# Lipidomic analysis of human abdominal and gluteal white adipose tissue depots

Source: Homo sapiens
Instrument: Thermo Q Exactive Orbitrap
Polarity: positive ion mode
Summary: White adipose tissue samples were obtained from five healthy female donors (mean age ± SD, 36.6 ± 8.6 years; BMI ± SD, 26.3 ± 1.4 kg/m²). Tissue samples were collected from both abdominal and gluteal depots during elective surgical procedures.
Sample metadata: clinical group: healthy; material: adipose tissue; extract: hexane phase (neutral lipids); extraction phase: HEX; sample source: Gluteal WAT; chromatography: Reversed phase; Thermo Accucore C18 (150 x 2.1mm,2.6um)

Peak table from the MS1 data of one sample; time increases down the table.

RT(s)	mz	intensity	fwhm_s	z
1257	921.7259	8.4e5	26	-
1257	612.5578	6.7e5	23	-
1257	312.3632	5.4e5	49	-
1260	395.3645	1.2e6	29	-
1260	871.7581	6.8e5	10	-
1260	885.8110	6.4e5	16	-
1260	313.2745	6.1e5	47	-
1262	920.7765	1.2e6	16	-
1262	947.7350	1.0e6	21	1
1262	482.4069	5.2e5	34	-
1262	438.3801	4.7e5	31	-
1262	964.8319	4.5e5	18	-
1265	863.6310	6.9e5	10	-
1265	893.8243	6.7e5	16	-
1265	269.2117	6.1e5	21	-
1265	392.2887	4.4e5	23	-
1265	819.7272	3.8e5	18	-
1265	424.3647	3.5e5	21	-
1268	818.7624	9.8e5	13	-
1268	251.1859	8.4e5	21	-
1268	663.4552	5.9e5	42	-
1268	535.5099	5.6e5	18	-
1268	544.4593	4.7e5	21	-
1268	297.2431	4.2e5	21	-
1268	999.7600	4.1e5	10	-
1268	355.2849	3.9e5	29	-
1268	584.5263	3.7e5	13	-
1268	521.4582	3.5e5	16	-
1268	327.0086	2.3e5	13	-
1270	794.7242	9.8e5	29	1
1273	957.7881	1.3e6	26	-
1273	962.7493	9.6e5	10	-
1273	961.7448	9.0e5	16	-
1273	452.3232	8.5e5	52	-
1273	591.5360	7.6e5	21	-
1273	918.8375	6.9e5	18	-
1273	488.3960	4.4e5	26	-
1276	516.4274	8.9e5	23	-
1276	966.8483	7.9e5	16	-
1276	295.2274	6.0e5	37	-
1276	279.2326	5.2e5	29	-
1276	766.6936	4.7e5	21	-
1276	664.4584	3.9e5	18	-
1276	628.5526	3.6e5	13	-
1276	570.4590	3.1e5	16	-
1281	943.8448	9.2e5	23	-
1283	918.8471	1.0e6	13	-
1286	339.2901	1.0e6	47	-
1299	861.8736	1.0e6	18	-
1299	875.9763	9.9e5	24	-
1302	877.0922	1.6e6	18	-
1302	876.4893	1.2e6	18	2
1302	899.7371	5.7e5	39	-
1307	835.7625	1.1e6	16	-
1307	601.5208	1.1e6	29	-
1307	834.7632	8.0e5	11	-
1307	313.2743	7.3e5	60	-
1312	850.9452	1.4e6	16	-
1312	849.9946	6.5e5	13	-
1312	851.6089	6.3e5	13	-
1312	589.5565	5.0e5	31	-
1317	949.7453	1.5e6	29	1
1317	898.7333	1.5e6	39	-
1317	818.7271	4.6e5	45	-
1317	556.4429	3.4e5	37	-
1320	923.7316	1.1e6	29	-
1320	281.2484	3.4e5	42	-
1323	940.8332	1.3e6	23	1
1323	933.7897	1.2e6	29	1
1323	566.5239	9.2e5	29	-
1323	580.5388	7.1e5	16	-
1323	552.4127	5.2e5	68	-
1323	819.7289	4.2e5	24	-
1323	380.3381	3.2e5	31	-
1323	327.3821	3.1e5	31	-
1325	924.7352	1.0e6	23	-
1325	535.5101	9.6e5	24	1
1325	839.7505	8.6e5	10	1
1325	817.7667	5.5e5	18	1
1325	640.4650	4.9e5	26	-
1325	447.2794	4.3e5	18	-
1325	646.3818	4.1e5	45	-
1325	863.7472	3.7e5	13	-
1325	396.3681	3.5e5	21	-
1325	565.5681	2.2e5	21	-
1328	780.7460	1.2e6	13	1
1328	796.7406	8.5e5	21	-
1328	617.5523	8.2e5	21	-
1328	341.3059	4.5e5	646	-
1328	589.5207	4.2e5	24	-
1328	628.5537	3.0e5	34	-
1328	423.2004	2.9e5	34	-
1328	728.5190	2.7e5	24	-
1328	451.2314	1.9e5	29	-
1330	563.5409	1.5e6	21	1
1330	959.8059	9.6e5	16	-
1330	898.8236	7.5e5	10	-
1330	972.8621	4.9e5	13	-
1330	561.5260	4.9e5	13	-
1330	989.7762	3.4e5	10	-
1330	639.5774	3.1e5	37	-
1330	894.7630	3.1e5	21	-
1330	343.2963	2.4e5	18	-
1330	299.2591	1.8e5	16	-
1333	813.7337	1.1e6	16	1
1333	872.8095	1.0e6	31	-
1333	968.8642	8.8e5	24	1
1333	794.7253	8.3e5	502	-
1333	791.7520	8.2e5	10	-
1333	392.2885	6.7e5	45	-
1333	610.5424	6.0e5	638	-
1333	509.4947	5.4e5	21	-
1333	596.4387	4.8e5	243	-
1333	537.4898	4.1e5	10	-
1333	286.2384	3.0e5	39	-
1333	383.2052	2.8e5	24	-
1333	251.2012	2.8e5	21	-
1333	889.7657	2.6e5	16	-
1336	952.8335	1.4e6	13	1
1336	395.3646	9.5e5	643	-
1336	438.3800	6.3e5	66	-
1336	327.0787	5.6e5	34	-
1336	859.7158	5.3e5	10	-
1336	792.7102	4.2e5	37	-
1336	538.5285	3.4e5	16	-
1336	684.2035	3.3e5	24	-
1336	766.6945	3.2e5	26	-
1336	369.1260	3.1e5	29	-
1336	314.2697	2.7e5	21	-
1336	399.2517	2.6e5	24	-
1338	885.7294	1.6e6	13	1
1338	937.7403	1.0e6	13	1
1338	874.8241	1.0e6	16	1
1338	563.5048	9.5e5	18	1
1338	924.8426	6.3e5	26	-
1338	865.8749	6.3e5	13	-
1338	680.4820	3.9e5	21	-
1338	464.3593	3.7e5	68	-
1338	664.4591	3.6e5	39	-
1338	512.4179	3.5e5	32	-
1338	328.2487	3.2e5	37	-
1341	820.7776	8.9e5	18	1
1341	795.7275	6.4e5	66	-
1341	508.3860	4.9e5	218	-
1341	1002.9033	4.7e5	11	-
1341	842.7305	4.5e5	13	-
1341	420.3333	3.1e5	29	-
1341	313.3667	2.3e5	18	-
1344	822.7929	1.3e6	16	1
1344	931.7271	1.2e6	16	-
1344	1071.7765	7.9e5	13	-
1344	970.8820	6.2e5	26	1
1344	1020.7846	5.8e5	13	-
1344	993.7645	5.3e5	13	1
1344	570.4590	4.0e5	45	-
1344	368.4260	3.0e5	61	-
1344	611.5451	2.5e5	29	-
1344	738.6240	2.5e5	21	-
1344	273.1681	2.1e5	21	-
1346	537.5255	6.9e5	18	-
1346	378.2494	5.0e5	47	-
1346	474.3073	4.6e5	29	-
1346	419.2485	3.4e5	34	-
1346	453.3269	2.2e5	37	-
1349	419.3167	3.4e5	45	-
1349	610.1855	2.7e5	34	-
1349	309.2279	2.6e5	34	-
1349	314.2777	2.1e5	21	-
1352	848.8086	1.5e6	18	1
1352	752.6418	3.3e5	29	-
1352	408.3698	3.1e5	617	-
1352	284.2955	3.0e5	29	-
1354	1045.7662	6.4e5	18	-
1357	976.8880	9.7e5	16	-
1359	903.9532	9.2e5	18	-
1362	540.4488	3.3e5	45	-
1362	259.1542	3.0e5	205	-
1365	865.7694	7.2e5	16	-
1365	396.3682	3.5e5	19	-
1370	950.8725	7.2e5	16	-
1373	877.9773	8.6e5	16	-
1373	684.4909	3.8e5	98	-
1373	549.4891	3.7e5	61	-
1373	353.2694	2.5e5	53	-
1373	257.1909	2.0e5	21	-
1375	970.8832	1.6e6	37	1
1375	342.3095	2.2e5	21	-
1378	1019.7460	8.4e5	21	1
1378	1126.9951	8.0e5	34	1
1378	474.3077	4.9e5	598	-
1378	968.7482	4.8e5	21	1
1378	608.5722	3.0e5	13	-
1381	941.7292	7.2e5	24	-
1381	589.5567	6.3e5	29	-
1381	839.7495	5.8e5	18	-
1381	1008.8964	5.3e5	24	-
1381	921.7887	5.0e5	13	1
1381	590.5603	4.3e5	21	-
1381	796.7746	4.3e5	11	-
1381	1087.7372	3.7e5	13	-
